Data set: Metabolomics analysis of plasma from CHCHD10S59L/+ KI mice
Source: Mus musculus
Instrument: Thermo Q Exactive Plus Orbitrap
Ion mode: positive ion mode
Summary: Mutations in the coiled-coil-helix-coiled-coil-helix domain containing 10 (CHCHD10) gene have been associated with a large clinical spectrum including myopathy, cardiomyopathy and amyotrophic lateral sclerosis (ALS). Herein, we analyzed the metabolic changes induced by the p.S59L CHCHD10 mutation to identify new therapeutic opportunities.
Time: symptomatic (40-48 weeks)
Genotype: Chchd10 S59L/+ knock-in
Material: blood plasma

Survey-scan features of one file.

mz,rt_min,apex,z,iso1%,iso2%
668.076,0.96,5.1e6,1,48,13
808.233,0.96,4.6e6,1,58,20
738.155,0.96,3.6e6,1,53,17
134.060,1.07,3.2e6,1,9,-
696.596,1.10,4.6e6,1,53,-
293.212,1.11,1.5e7,1,18,-
295.228,1.11,1.0e7,-,-,-
311.223,1.11,5.3e6,1,20,-
319.228,1.11,3.9e6,1,23,-
383.332,1.11,2.1e7,1,30,4
367.337,1.11,1.2e7,1,30,-
768.580,1.11,3.6e6,1,52,-
663.573,1.11,3.3e6,1,50,14
161.133,1.11,2.5e6,1,14,-
736.590,1.11,2.5e6,1,53,-
369.353,1.12,1.0e8,1,30,4
698.611,1.12,6.1e6,1,49,12
333.207,1.12,4.5e6,1,22,-
663.456,1.12,3.2e6,-,-,-
615.370,1.12,2.5e6,1,47,10
351.218,1.12,4.5e6,1,21,-
754.601,1.13,2.3e6,1,57,22
654.334,1.14,2.8e7,1,36,8
637.307,1.14,1.9e7,1,37,9
527.338,1.14,3.6e6,1,32,7
335.223,1.14,2.7e6,1,23,-
472.335,1.15,2.6e6,1,29,26
319.191,1.17,4.6e6,1,19,-
429.374,1.17,1.1e7,1,33,-
147.081,1.17,1.0e7,1,11,-
530.349,1.18,1.5e7,1,30,13
467.281,1.18,5.9e6,1,32,-
483.276,1.18,4.1e6,1,36,-
445.369,1.18,2.2e6,1,37,-
485.291,1.18,3.8e8,1,32,6
337.202,1.18,5.1e7,1,20,3
133.101,1.18,5.0e7,1,12,-
189.113,1.18,2.6e7,1,10,-
149.096,1.18,2.0e7,1,11,-
91.055,1.18,6.0e6,-,-,-
118.066,1.18,4.2e6,-,-,-
335.186,1.18,4.1e6,1,26,-
516.334,1.18,2.3e6,1,35,-
424.365,1.18,2.2e6,1,29,-
502.317,1.18,1.9e8,1,34,7
353.197,1.18,1.8e7,1,21,4
351.181,1.18,6.8e6,1,25,-
105.070,1.18,6.3e6,1,10,-
501.286,1.18,5.5e6,-,-,-
270.171,1.18,4.9e6,1,16,-
303.233,1.18,4.7e6,1,26,-
127.076,1.18,3.2e6,-,-,-
252.160,1.18,3.1e6,-,-,-
410.400,1.19,6.0e6,1,33,-
422.401,1.19,3.9e6,1,27,-
297.243,1.19,2.6e6,1,19,-
296.231,1.19,2.4e6,-,-,-
256.155,1.19,2.3e6,-,-,-
338.343,1.19,6.6e7,-,-,-
402.346,1.19,6.7e6,1,16,-
340.359,1.19,2.9e6,1,25,-
317.212,1.19,2.9e6,1,29,-
116.053,1.19,2.5e6,-,-,-
142.123,1.19,2.3e6,-,-,-
228.196,1.20,1.5e7,1,14,-
312.327,1.20,1.1e7,1,25,-
244.191,1.20,7.7e6,1,15,-
173.133,1.20,3.8e6,-,-,-
67.055,1.20,3.1e6,-,-,-
191.143,1.20,3.1e6,-,-,-
619.616,1.20,3.0e6,1,45,-
401.343,1.21,2.2e7,-,-,-
339.346,1.21,1.6e7,1,11,-
226.181,1.21,1.5e7,1,16,-
310.311,1.21,9.2e6,1,24,-
198.186,1.21,6.6e6,-,-,-
209.154,1.21,4.9e6,1,18,-
193.159,1.21,2.6e6,-,-,-
211.170,1.21,2.3e6,-,-,-
97.102,1.21,2.3e6,-,-,-
408.385,1.21,2.2e6,-,-,-
69.070,1.21,2.1e6,-,-,-
393.287,1.21,6.3e7,1,25,-
376.260,1.21,6.0e7,1,25,4
208.170,1.21,3.5e6,-,-,-
238.100,1.21,3.3e6,-,-,-
83.086,1.21,2.4e6,-,-,-
518.313,1.21,2.3e6,1,36,-
563.553,1.22,5.1e7,1,40,-
565.568,1.22,6.8e6,1,43,-
424.380,1.22,3.6e6,1,33,-
216.160,1.22,2.9e6,-,-,-
406.369,1.22,2.3e6,-,-,-
284.295,1.22,1.7e8,1,18,2
171.102,1.22,1.7e7,1,12,-
95.086,1.22,8.3e6,-,-,-
398.243,1.22,6.6e6,-,-,-
226.217,1.22,4.2e6,1,19,-
612.541,1.22,4.1e6,-,-,-
184.170,1.22,3.6e6,-,-,-
